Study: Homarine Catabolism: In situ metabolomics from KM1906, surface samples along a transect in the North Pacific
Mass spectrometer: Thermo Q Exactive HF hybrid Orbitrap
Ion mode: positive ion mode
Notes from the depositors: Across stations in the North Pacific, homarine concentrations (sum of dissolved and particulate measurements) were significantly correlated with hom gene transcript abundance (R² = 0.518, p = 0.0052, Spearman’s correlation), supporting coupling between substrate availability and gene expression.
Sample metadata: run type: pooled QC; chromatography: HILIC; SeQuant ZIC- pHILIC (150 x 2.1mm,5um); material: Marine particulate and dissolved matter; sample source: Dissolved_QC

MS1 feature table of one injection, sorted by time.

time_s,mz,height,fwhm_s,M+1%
601,110.061,1.7e4,74,-
601,174.998,1.6e4,19,-
601,212.165,1.6e4,23,-
602,165.058,1.9e4,12,-
602,227.540,1.9e4,33,-
602,475.894,1.9e4,34,-
602,89.060,1.8e4,22,-
602,400.974,1.7e4,11,-
602,95.019,1.6e4,73,-
603,136.112,1.5e4,8,-
604,234.134,2.4e4,39,-
604,239.026,2.3e4,22,-
605,212.033,3.9e4,53,-
606,196.061,2.4e4,13,-
606,216.067,1.7e4,29,-
606,332.186,1.7e4,7,-
606,146.081,1.6e4,19,-
606,249.962,1.6e4,21,-
606,340.349,1.5e4,6,-
607,188.128,1.8e4,69,-
607,158.986,1.8e4,11,-
608,143.045,7.3e4,14,-
608,357.099,1.5e4,62,-
609,257.037,2.8e4,15,-
611,205.069,6.4e4,20,-
611,276.995,2.1e4,19,-
611,141.984,1.8e4,7,-
611,136.040,1.6e4,11,-
611,179.011,1.5e4,7,-
611,393.054,1.5e4,14,-
611,213.094,1.5e4,15,-
612,227.542,1.7e4,30,-
612,317.018,1.6e4,9,-
612,315.984,1.5e4,11,-
613,120.973,1.6e4,20,-
614,154.050,5.9e4,14,-
614,297.974,2.0e4,14,-
614,291.966,1.8e4,9,-
614,251.985,1.8e4,138,-
614,477.870,1.5e4,7,-
